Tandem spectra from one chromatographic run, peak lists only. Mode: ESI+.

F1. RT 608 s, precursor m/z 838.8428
#m/z	RelativeIntensity
226.9510	100
394.3009	45
362.9272	41
294.9408	40
393.2993	37
130.9957	21
498.8970	20
359.8893	19
650.8635	18
553.4760	17
135.0029	17
452.8258	17
456.8537	17
285.0793	17
499.9095	16
154.0589	16
286.9034	16
352.8826	16
624.8440	16
420.8977	14
158.9630	14
240.9647	14

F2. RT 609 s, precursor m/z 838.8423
#m/z	RelativeIntensity
393.2947	100
362.9248	47
226.9531	45
294.9305	35
394.3034	17
230.9263	17
430.9163	17
568.8970	16
311.6982	15
228.9589	13
429.8416	13
263.3301	13
636.3887	13
431.0638	12
464.8603	12
391.3170	12
664.1418	12
392.2701	11
472.9117	11
216.9239	11
135.0099	11
469.3665	11

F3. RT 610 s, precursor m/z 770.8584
#m/z	RelativeIntensity
226.9510	100
294.9409	45
158.9637	29
362.9225	26
430.9133	22
270.9784	19
216.9193	19
200.9496	17
227.9525	17
457.2965	16
392.8855	16
530.8547	15
582.8757	15
642.8261	15
463.8824	14
175.0329	14
291.8769	14
453.1734	14
365.2098	14
369.8946	14
393.2998	14
582.7652	13

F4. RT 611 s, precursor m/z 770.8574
#m/z	RelativeIntensity
226.9526	100
362.9326	47
294.9393	38
430.9152	26
243.9388	20
469.3663	19
369.8876	18
425.1387	17
393.3070	14
218.9242	14
411.8788	13
260.0080	13
264.8989	13
295.9460	13
532.8790	13
216.9220	12
359.8520	12
184.0726	12
484.0414	12
311.9335	11
500.9117	11
703.4078	11

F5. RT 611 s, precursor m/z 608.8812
#m/z	RelativeIntensity
200.9524	100
135.0018	36
226.9517	30
268.9339	22
379.9178	18
265.9722	18
316.8599	18
393.2961	18
290.8206	17
435.3886	17
339.1567	17
337.1293	16
223.1987	16
284.2771	15
396.1983	15
252.8789	15
200.8692	14
202.9591	13
236.9288	13
470.3345	13
606.4422	13
198.8604	13

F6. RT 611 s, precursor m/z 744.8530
#m/z	RelativeIntensity
200.9504	100
336.9342	36
404.9051	30
270.9846	23
226.9502	19
337.9301	18
301.1424	17
473.9323	14
405.9429	14
268.9391	13
371.2093	13
539.4318	13
627.9229	13
265.9545	12
278.9171	12
282.9298	12
285.1401	12
514.9005	12
387.0888	12
448.9470	12
216.9311	12
333.9505	11

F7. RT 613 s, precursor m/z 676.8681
#m/z	RelativeIntensity
200.9528	100
226.9540	50
336.9258	34
158.9676	32
167.0126	26
268.9434	24
266.1317	22
201.9504	19
630.4849	19
278.2599	18
465.9261	18
320.8656	17
540.8990	17
197.0828	16
129.9890	16
228.8659	16
335.1487	16
393.3139	16
135.0033	15
403.8453	15
404.9178	15
252.9712	15

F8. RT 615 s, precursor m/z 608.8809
#m/z	RelativeIntensity
200.9513	100
158.9641	19
393.2993	12
260.9370	12
339.1027	11
201.9657	10
553.3469	10
336.9439	10
271.0012	10
395.1938	9
132.9854	9
121.0626	9
267.9597	8
272.8653	8
519.2916	8
281.0957	8
382.3393	8
280.8955	8
135.0196	7
268.9640	7
335.0615	7
301.2924	7

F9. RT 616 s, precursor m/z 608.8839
#m/z	RelativeIntensity
200.9530	100
158.9631	47
226.9516	25
336.9218	21
129.9885	18
606.3937	17
132.9876	15
393.3048	15
268.9419	15
235.1315	14
270.9710	14
294.9389	14
355.0742	14
201.9486	14
547.2822	13
266.8465	12
198.9955	12
348.8800	12
441.4149	12
135.0045	12
150.1301	12
320.8621	12

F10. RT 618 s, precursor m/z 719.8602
#m/z	RelativeIntensity
226.9555	100
243.9400	43
362.9315	30
379.9184	27
378.9144	25
300.9330	24
158.9651	23
256.8890	21
393.3087	21
336.9253	19
255.9457	19
349.2665	19
350.2752	18
437.8764	18
387.1560	17
356.8763	17
315.0033	16
243.1017	16
603.4614	16
378.8137	15
492.8609	15
517.4651	15

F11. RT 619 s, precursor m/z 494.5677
#m/z	RelativeIntensity
494.5670	100
158.9642	24
226.9492	11
242.2800	11
175.0332	7
361.2317	6
269.8651	6
176.9818	6
478.5060	6
199.1217	6
444.3839	6
194.1155	6
374.8922	6
169.0479	5
207.1342	5
441.1469	5
200.9541	5
431.2711	5
305.1768	5
320.1421	5
336.8066	5
219.1206	5

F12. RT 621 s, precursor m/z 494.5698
#m/z	RelativeIntensity
494.5656	100
226.9548	18
158.9614	15
377.2539	11
193.0797	10
311.1472	10
208.8936	10
465.2127	9
419.2628	9
134.9985	8
206.8964	7
324.1855	7
327.2168	7
357.1805	7
407.2876	6
184.8863	6
318.7902	6
203.0102	6
239.0843	6
381.2963	5
357.1429	5
158.9313	5

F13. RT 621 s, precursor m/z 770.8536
#m/z	RelativeIntensity
226.9507	100
362.9295	36
158.9683	32
615.5029	17
294.9760	16
294.9372	15
412.9056	15
430.9147	15
226.9818	14
311.1015	14
282.8898	14
517.4736	14
298.9646	13
370.9373	13
498.8297	13
350.1954	13
413.2697	13
443.8301	13
627.5792	13
246.9080	13
566.8868	13
753.7617	13

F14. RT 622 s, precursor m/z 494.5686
#m/z	RelativeIntensity
494.5689	100
114.0907	11
357.1390	11
226.1399	11
158.9638	11
470.1015	10
249.1018	10
134.9984	10
184.8970	9
293.2046	9
193.1211	8
120.9879	8
413.3180	8
463.2101	7
208.8912	7
492.2374	7
187.0356	7
265.0998	6
379.2587	6
226.9637	6
399.7955	6
325.7998	6

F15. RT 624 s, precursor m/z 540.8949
#m/z	RelativeIntensity
200.9531	100
341.2820	19
269.8876	17
269.0709	15
218.9245	15
454.9886	15
252.8725	14
373.2403	14
129.9909	13
293.1363	13
479.2631	12
539.2976	12
323.2077	12
217.1245	11
314.3037	11
317.1362	10
158.9670	10
255.1594	10
202.9845	9
523.4343	9
202.9505	9
520.5652	8

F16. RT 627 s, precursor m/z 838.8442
#m/z	RelativeIntensity
226.9500	100
294.9403	35
362.9277	30
158.9654	19
242.9243	16
430.9108	16
579.4742	16
818.6165	16
466.3766	14
477.4567	14
631.0633	13
498.9091	13
412.8486	12
701.5139	12
422.8723	12
90.9787	11
498.8425	11
526.0374	11
174.0785	11
301.8929	11
311.9196	10
323.8735	10

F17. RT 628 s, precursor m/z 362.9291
#m/z	RelativeIntensity
158.9631	100
159.9617	30
226.9550	28
230.0620	17
123.0826	17
361.2505	16
187.1447	16
245.1476	16
179.1407	15
137.0945	15
296.1565	15
360.2413	15
90.9807	14
249.1523	14
305.1977	14
109.0626	14
179.0262	14
329.1963	14
210.0689	12
148.0861	12
324.3252	12
360.3584	12

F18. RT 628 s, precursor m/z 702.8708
#m/z	RelativeIntensity
226.9507	100
158.9653	77
294.9373	46
216.9225	41
227.9580	34
362.9218	33
284.9085	21
282.9736	19
393.3068	18
327.9121	18
449.8841	18
430.9113	17
287.0895	17
501.4424	16
569.4060	16
504.8619	16
412.8977	15
295.9477	15
302.9420	14
458.8689	14
343.2265	14
413.2658	14

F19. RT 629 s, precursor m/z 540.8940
#m/z	RelativeIntensity
200.9536	100
226.9509	27
336.9270	20
169.0505	15
471.2677	15
129.9843	14
539.2858	13
90.9731	13
538.6053	13
404.9135	12
173.0811	12
371.2135	11
271.0172	11
158.9613	10
269.8749	10
425.3484	10
473.2355	10
201.9540	10
227.0449	10
300.1358	10
539.3594	10
216.9225	9

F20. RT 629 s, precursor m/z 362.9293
#m/z	RelativeIntensity
158.9656	100
90.9770	40
179.1430	34
232.0641	28
121.0298	21
230.0689	21
177.1303	20
231.0843	20
164.1446	20
236.9539	19
104.9742	18
158.9918	17
261.2552	17
180.1386	16
331.2618	16
349.1590	15
205.0317	14
303.1572	12
301.1335	12
249.1526	10
181.0479	10
158.8889	6

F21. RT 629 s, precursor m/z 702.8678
#m/z	RelativeIntensity
226.9508	100
294.9418	35
158.9618	22
362.9342	18
227.9559	12
90.9770	11
365.2223	10
341.2076	10
365.1348	10
179.0957	10
412.8821	10
353.2653	9
429.8519	9
216.9258	9
265.9696	9
309.1360	9
546.0585	8
657.4575	8
269.1990	8
291.8709	8
289.1505	7
455.2106	7

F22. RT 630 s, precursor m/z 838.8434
#m/z	RelativeIntensity
226.9530	100
362.9236	85
430.9236	51
498.8918	36
173.0794	32
336.9303	25
517.8640	19
583.8869	18
418.0216	17
670.3333	17
158.9638	15
295.9549	15
407.2803	14
272.2738	14
312.2475	14
431.8423	14
472.9116	14
711.8062	14
363.9300	14
502.8658	14
655.9071	14
390.9561	13

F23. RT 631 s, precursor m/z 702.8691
#m/z	RelativeIntensity
226.9537	100
362.9245	22
294.9417	16
158.9631	15
222.1125	9
641.5173	9
430.9148	8
212.1629	8
227.9483	8
275.9016	8
590.5425	8
614.8036	8
269.1731	8
361.2022	7
293.1578	7
295.8627	7
305.1844	7
487.4116	7
149.0981	7
150.1278	7
174.9546	7
208.8855	7

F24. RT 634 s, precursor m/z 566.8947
#m/z	RelativeIntensity
226.9508	100
158.9636	92
294.9390	32
90.9766	22
184.9004	21
271.1489	18
216.0768	16
362.9326	15
268.3021	14
233.1525	14
305.1672	14
565.3508	14
159.9646	12
191.1109	12
227.9580	12
295.9484	12
375.2438	12
103.0138	12
252.8798	12
393.3093	12
162.0530	11
228.9627	11

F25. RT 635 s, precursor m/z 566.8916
#m/z	RelativeIntensity
226.9538	100
158.9645	70
294.9426	29
235.9077	12
227.9520	12
352.2267	11
90.9747	11
252.8672	11
226.9196	10
565.3876	10
160.9933	10
230.9213	10
501.2923	10
249.1561	9
469.2838	9
250.8522	9
267.2697	9
299.3132	9
301.1028	9
482.2760	8
525.2092	8
346.1056	8

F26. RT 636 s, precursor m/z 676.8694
#m/z	RelativeIntensity
200.9524	100
336.9261	21
334.1300	12
221.1468	11
132.9878	11
337.1160	10
243.9446	10
393.2975	10
338.9711	10
438.1853	10
303.0883	9
218.1207	9
615.5542	9
159.0347	9
216.9216	8
337.9313	8
473.8263	8
427.3179	8
218.9238	8
226.9513	8
674.5985	8
227.9640	7

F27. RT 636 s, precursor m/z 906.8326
#m/z	RelativeIntensity
226.9531	100
362.9269	63
498.9040	41
430.9150	35
566.9046	32
394.8818	28
702.8458	27
410.8740	26
702.8879	23
725.8984	19
665.7664	18
354.9435	17
571.8416	17
216.9223	16
491.9346	16
682.8199	16
277.9020	16
287.9677	16
490.8802	16
684.8131	16
158.9630	15
294.9345	15

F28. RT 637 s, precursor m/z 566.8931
#m/z	RelativeIntensity
158.9649	100
226.9513	74
294.9404	18
525.2321	16
123.0394	14
227.9476	14
132.9832	12
90.9796	11
200.9518	11
377.1508	11
233.0857	10
564.3849	10
307.1940	10
265.9570	10
293.2159	10
451.3683	9
243.9454	8
491.3169	8
565.2694	8
523.2305	8
363.9271	8
222.0474	8

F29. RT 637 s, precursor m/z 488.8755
#m/z	RelativeIntensity
226.9533	100
216.9280	39
158.9664	31
294.9344	26
372.8998	21
454.8250	19
338.9089	19
175.9538	17
219.0417	17
49.9157	16
285.1274	15
270.9786	15
406.1370	15
487.3703	15
225.0766	14
237.1105	13
253.0477	13
487.2933	13
218.9229	13
353.9245	13
287.1712	13
305.2542	12

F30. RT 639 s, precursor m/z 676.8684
#m/z	RelativeIntensity
200.9528	100
336.9251	22
227.9568	10
319.2287	10
243.9472	9
546.3481	9
419.3867	9
674.4219	8
158.9640	8
123.1211	8
673.4506	8
169.0278	7
340.2331	7
394.2892	7
446.8390	7
494.5605	7
376.2434	7
401.7934	7
613.5369	7
674.5356	7
125.0187	6
309.1367	6

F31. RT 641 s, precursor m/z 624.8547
#m/z	RelativeIntensity
158.9643	100
226.9525	57
216.9219	47
352.9072	33
218.9153	32
292.8006	24
90.9754	20
200.9541	20
353.9260	20
393.3099	19
135.0018	19
294.9418	17
240.1266	16
243.9346	16
336.9228	16
363.9275	16
179.0642	15
254.1445	15
297.0043	15
559.4745	15
347.1917	15
202.9941	14

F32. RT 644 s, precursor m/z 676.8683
#m/z	RelativeIntensity
200.9770	100
404.9687	34
336.9709	29
226.9768	28
243.9747	17
569.4368	17
294.9835	17
216.9505	16
160.9883	15
173.0471	15
386.2585	15
284.1497	15
249.1970	14
337.9667	14
614.6250	14
223.1266	14
341.1060	14
497.1976	13
266.0005	13
337.1513	13
488.4670	13
208.9149	12

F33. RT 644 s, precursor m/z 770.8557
#m/z	RelativeIntensity
226.9791	100
294.9774	37
362.9718	27
158.9846	24
227.9863	20
233.9576	19
293.0791	17
271.0030	16
216.9529	15
363.0774	15
430.9756	15
178.1185	14
413.3191	14
243.9809	14
399.2626	14
277.3103	13
261.1696	13
342.9169	13
419.3089	13
509.8945	13
365.6684	13
433.0315	13

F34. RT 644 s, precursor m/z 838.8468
#m/z	RelativeIntensity
226.9795	100
430.9742	59
294.9761	49
362.9716	39
410.9111	27
490.9775	23
158.9848	22
507.9280	21
532.9805	21
468.8818	20
205.0750	17
297.0414	17
359.9139	17
496.1109	17
271.0230	17
349.2593	17
235.1647	16
336.9795	16
494.8173	16
200.9716	16
717.1741	16
835.7875	15

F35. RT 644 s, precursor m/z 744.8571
#m/z	RelativeIntensity
336.9702	100
200.9761	97
271.0079	51
226.9824	43
268.9774	31
433.4001	22
403.9971	22
471.4020	22
153.0704	21
135.0259	21
409.0775	20
277.2175	20
404.9717	20
158.9816	19
355.1534	19
431.0582	19
384.2194	19
294.9813	18
202.9883	18
269.0048	17
439.2495	17
558.1565	17

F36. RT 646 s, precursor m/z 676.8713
#m/z	RelativeIntensity
200.9907	100
336.9919	32
271.0325	20
589.9796	13
294.9927	11
353.3571	10
211.1683	10
201.1723	9
266.0107	9
243.9888	9
673.7136	9
279.2455	9
218.9701	9
249.2020	8
268.9958	8
447.4765	8
226.9936	8
326.9578	8
201.9905	8
461.4012	8
219.0054	8
272.0255	8

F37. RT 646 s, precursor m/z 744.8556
#m/z	RelativeIntensity
336.9450	100
200.9619	68
226.9588	41
268.9583	39
404.9351	26
472.9214	21
128.9631	20
461.0362	18
472.1747	18
292.9037	17
273.0669	16
542.9754	16
244.9532	16
243.9562	15
298.0110	15
385.2561	15
214.9746	15
237.1593	15
265.9820	15
404.8391	15
545.5337	14
677.5395	14

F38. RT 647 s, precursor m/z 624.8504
#m/z	RelativeIntensity
216.9346	100
218.9332	41
200.9633	36
294.9545	36
226.9628	32
558.5186	24
227.9546	24
336.9431	22
268.9536	22
217.9525	19
371.2794	18
201.9620	17
129.9935	17
135.0081	16
260.9441	16
340.3785	16
621.4205	15
250.1687	15
352.9182	15
374.7230	15
429.2961	14
545.3942	14

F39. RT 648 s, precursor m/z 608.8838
#m/z	RelativeIntensity
200.9508	100
134.9970	17
249.0112	15
606.4987	15
216.9183	15
132.9882	14
311.0103	13
202.9484	13
390.3452	12
223.0893	12
118.0494	12
210.0664	12
347.2530	11
606.3712	11
158.9619	11
226.9343	11
184.8788	11
203.1384	11
299.8738	11
405.2452	11
217.1898	10
413.2609	10

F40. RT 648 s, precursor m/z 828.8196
#m/z	RelativeIntensity
226.9479	100
294.9388	29
420.8862	28
488.8730	28
353.9118	26
310.9155	22
674.8353	22
270.9714	22
405.3614	21
218.9167	20
457.3982	20
200.9497	18
268.8331	18
379.9137	18
490.8731	18
216.9144	17
336.9248	17
351.9639	17
404.9077	17
724.7999	17
352.8950	17
393.2879	17

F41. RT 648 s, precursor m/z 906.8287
#m/z	RelativeIntensity
430.9084	100
362.9258	89
226.9508	79
294.9305	27
363.9320	26
498.8918	20
574.8497	19
452.8384	19
404.9128	19
803.7351	18
220.9217	18
453.1985	18
559.9083	18
506.8927	17
364.9247	17
439.8636	17
216.9238	17
158.9645	16
336.9211	16
300.9672	16
427.8385	16
443.9090	16

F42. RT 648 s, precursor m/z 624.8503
#m/z	RelativeIntensity
226.9489	100
158.9648	26
270.9648	24
200.9473	19
622.3531	18
284.9159	18
216.9232	18
294.9369	17
403.3165	17
125.0212	17
147.0014	17
225.1331	17
308.9045	17
352.8979	17
123.1148	16
291.8671	16
218.9217	15
362.9126	15
353.9081	14
493.2791	14
507.3005	14
285.0228	13

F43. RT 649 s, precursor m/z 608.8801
#m/z	RelativeIntensity
200.9511	100
336.9281	31
270.9712	17
268.9375	14
158.9601	13
294.9326	12
607.3171	12
266.8504	12
226.9507	11
606.3780	11
365.2414	11
355.0557	11
491.2848	11
336.0610	11
132.9837	10
407.1517	10
183.1139	10
519.8760	10
539.8392	9
345.2358	9
333.1447	9
306.8975	9

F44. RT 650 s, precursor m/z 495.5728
#m/z	RelativeIntensity
226.9502	100
158.9623	25
294.9384	18
493.3190	10
381.3476	9
289.9875	8
158.9877	7
291.8680	7
295.1514	7
478.2450	7
362.9099	7
253.1429	7
107.9609	7
161.0899	7
336.8491	7
449.2557	7
382.2979	7
378.8799	6
493.2856	6
225.1039	6
477.4793	6
226.9110	6

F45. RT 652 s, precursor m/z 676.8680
#m/z	RelativeIntensity
200.9514	100
336.9228	20
268.9356	14
393.2990	12
167.0121	10
525.3661	10
239.9555	10
271.9806	9
265.1480	9
267.1155	9
269.8677	9
401.3004	9
216.9162	8
310.9149	8
265.9718	8
356.2251	8
132.9871	8
226.9558	8
286.9135	8
394.3105	8
673.5497	8
123.0387	7

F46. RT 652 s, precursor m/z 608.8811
#m/z	RelativeIntensity
200.9527	100
336.9298	19
201.9564	16
226.9503	16
135.0033	15
255.1210	14
607.3476	14
268.0107	13
268.9433	13
563.5690	13
268.9694	12
203.0665	12
263.1975	11
250.1579	11
408.8868	11
197.9743	11
338.9327	11
173.0715	10
160.9621	10
561.2092	10
249.1517	10
265.9685	10

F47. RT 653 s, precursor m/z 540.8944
#m/z	RelativeIntensity
200.9543	100
336.9255	52
135.0020	23
270.9778	20
404.9180	18
337.0156	15
502.4975	14
129.9899	14
395.1408	14
539.0336	14
228.1191	12
403.2363	11
202.9588	11
538.5914	10
175.0407	10
364.2631	10
121.0293	10
224.1389	10
268.9792	10
197.9687	9
226.9593	9
271.9773	9

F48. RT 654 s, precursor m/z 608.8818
#m/z	RelativeIntensity
200.9516	100
336.9307	26
337.0049	17
137.0595	15
226.9532	15
158.9661	15
129.0578	14
201.9565	13
390.3099	13
134.9989	12
197.9660	12
249.1425	12
589.3947	12
227.9540	12
280.8880	12
251.0970	11
270.9816	11
385.2310	11
465.2336	11
561.2851	11
548.3194	11
527.1927	11

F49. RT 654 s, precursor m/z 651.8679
#m/z	RelativeIntensity
226.9522	100
243.9419	79
107.9678	30
277.1879	21
200.9538	18
313.0207	18
575.5047	18
244.9852	18
294.9518	18
446.8156	18
135.0076	17
310.9435	17
175.9530	16
310.9214	16
174.9566	16
270.9807	16
245.9424	15
206.8504	14
255.9356	14
158.9654	14
235.1370	14
242.9350	14

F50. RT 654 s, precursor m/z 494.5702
#m/z	RelativeIntensity
494.5687	100
111.1151	18
224.0318	15
357.1425	13
368.2053	13
158.9662	13
270.3259	13
449.1871	12
356.1916	12
125.0202	11
206.0840	11
392.1876	11
421.2083	11
381.2842	11
135.0036	10
369.0726	9
334.1649	9
424.2034	9
260.8654	8
388.2759	8
181.0849	8
485.7196	7

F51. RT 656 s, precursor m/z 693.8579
#m/z	RelativeIntensity
226.9511	100
216.9233	46
158.9647	29
284.9133	25
336.9281	25
200.9499	25
218.9185	19
352.8879	18
362.9214	18
294.9374	17
691.4641	15
422.8717	12
141.1292	12
348.9492	11
270.9724	11
381.2892	11
393.2999	11
161.0176	10
337.9330	10
562.8036	10
353.9253	10
135.0028	9

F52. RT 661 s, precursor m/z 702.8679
#m/z	RelativeIntensity
226.9726	100
294.9640	28
158.9799	28
362.9632	10
306.6672	8
216.9515	7
240.9876	7
365.0199	6
243.9658	6
296.9072	6
393.3449	6
408.3103	6
438.2706	6
177.0008	6
432.1383	6
271.0096	6
517.5174	6
499.4099	6
218.9436	5
297.9369	5
238.9682	5
301.2474	5

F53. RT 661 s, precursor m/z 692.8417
#m/z	RelativeIntensity
226.9721	100
216.9430	43
294.9621	23
200.9683	21
352.9272	18
450.2341	15
201.9728	15
333.2766	15
466.9448	15
420.0480	15
268.9592	14
354.9354	14
557.4876	13
353.9485	13
135.0160	13
498.9430	12
300.9193	12
420.9173	12
374.2952	12
404.9577	12
460.9475	12
496.4477	12

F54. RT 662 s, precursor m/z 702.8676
#m/z	RelativeIntensity
226.9803	100
362.9721	56
158.9820	47
294.9744	42
430.9688	33
227.9768	25
216.9487	24
161.0375	21
559.5962	18
589.1188	18
295.1587	16
542.9933	15
371.2583	14
269.1723	13
685.7587	13
330.9319	13
380.9966	13
475.2083	13
301.2730	13
309.2918	13
498.9656	13
502.4126	13

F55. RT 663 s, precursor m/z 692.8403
#m/z	RelativeIntensity
226.9808	100
218.9501	36
294.9715	27
216.9493	24
158.9836	23
336.9682	22
353.9698	22
201.9755	17
419.3257	17
372.8860	16
284.0231	16
323.2721	14
353.9324	14
374.9527	14
424.1199	14
420.9268	14
286.9521	14
181.1043	13
284.9899	13
313.2068	13
107.0606	13
200.9775	12

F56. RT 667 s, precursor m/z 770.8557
#m/z	RelativeIntensity
226.9980	100
362.9956	52
158.9968	24
430.9992	22
294.9959	21
499.0014	15
120.1078	13
376.0135	13
648.6836	13
296.0113	13
464.9574	12
433.0022	12
633.2394	12
413.3539	12
669.7628	12
218.9737	11
269.0085	11
362.9489	11
393.2581	11
573.5854	11
404.9999	11
478.9386	11

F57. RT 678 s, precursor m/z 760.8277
#m/z	RelativeIntensity
226.9511	100
200.9536	85
216.9241	46
218.9129	43
393.2969	39
294.9398	36
352.8941	36
420.8862	29
488.8819	28
489.8901	24
336.9271	23
217.0775	23
422.8804	23
430.9170	23
758.5217	22
302.2490	21
470.2910	21
353.9228	20
354.8931	19
357.2139	19
362.9351	18
479.8599	18

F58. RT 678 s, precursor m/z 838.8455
#m/z	RelativeIntensity
226.9488	100
430.9150	59
362.9258	38
294.9391	37
566.8657	23
503.3360	16
336.9298	16
220.1844	16
174.0806	14
511.2384	13
557.8610	13
265.9615	13
270.9767	13
441.8683	13
466.5167	13
293.8650	13
540.9055	13
217.1034	12
431.0048	12
566.9158	12
410.8643	12
746.6887	12

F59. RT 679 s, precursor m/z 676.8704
#m/z	RelativeIntensity
200.9516	100
336.9288	41
226.9536	40
404.9137	34
541.3731	17
265.9646	15
289.1725	14
202.9584	13
216.9239	12
268.9745	12
352.2054	12
417.2952	12
268.9357	12
270.9801	12
520.8089	12
557.5203	12
402.9958	11
344.9711	11
503.4030	11
158.9658	10
328.3036	10
135.0026	10

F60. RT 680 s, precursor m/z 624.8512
#m/z	RelativeIntensity
226.9472	100
216.9192	93
200.9519	72
158.9587	36
294.9357	32
249.1600	28
266.9874	27
270.9760	25
362.9332	23
336.9248	23
217.9276	21
311.3136	21
317.0104	20
381.2899	18
465.2827	18
107.9714	18
561.5037	17
204.1390	17
128.9531	16
622.1029	16
132.9842	16
284.9032	16

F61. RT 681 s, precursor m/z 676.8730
#m/z	RelativeIntensity
200.9492	100
270.9758	25
201.9531	12
226.9485	12
336.9202	11
434.3847	10
367.1948	9
268.9610	9
311.0074	9
325.1184	9
614.5349	9
303.1400	8
404.9088	8
107.9628	8
349.1514	8
238.1076	8
310.8986	8
268.9349	7
311.9347	7
324.2434	7
337.9233	7
137.0561	7

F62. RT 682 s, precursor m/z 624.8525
#m/z	RelativeIntensity
226.9493	100
216.9209	67
200.9515	60
158.9635	41
310.9197	19
394.9086	19
227.0037	18
313.0605	18
421.8914	17
331.1387	17
129.9831	16
135.0042	16
284.8118	16
394.3274	16
218.9189	16
433.7710	16
179.0991	15
621.4066	15
397.8684	14
163.0762	14
393.2967	14
497.2263	14

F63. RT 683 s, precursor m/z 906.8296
#m/z	RelativeIntensity
226.9334	100
430.8759	68
634.8223	43
362.8857	35
270.9617	29
702.8077	27
632.7823	20
566.8470	20
431.8856	18
294.9146	18
540.8535	18
243.9166	17
370.9487	17
158.9520	16
352.8709	16
838.7690	16
363.9032	15
699.7970	15
539.9051	15
828.7496	15
772.8427	15
475.3065	15

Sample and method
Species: Acropora yongei
Acquired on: maXis
Preparation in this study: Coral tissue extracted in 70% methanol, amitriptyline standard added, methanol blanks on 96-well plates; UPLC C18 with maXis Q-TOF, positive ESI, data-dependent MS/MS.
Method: C18 UPLC, positive ESI, maXis Q-TOF
Material: coral tissue extract
Extract: 70% methanol
Data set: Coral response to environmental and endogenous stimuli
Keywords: coral, bleaching, growth, ontogeny
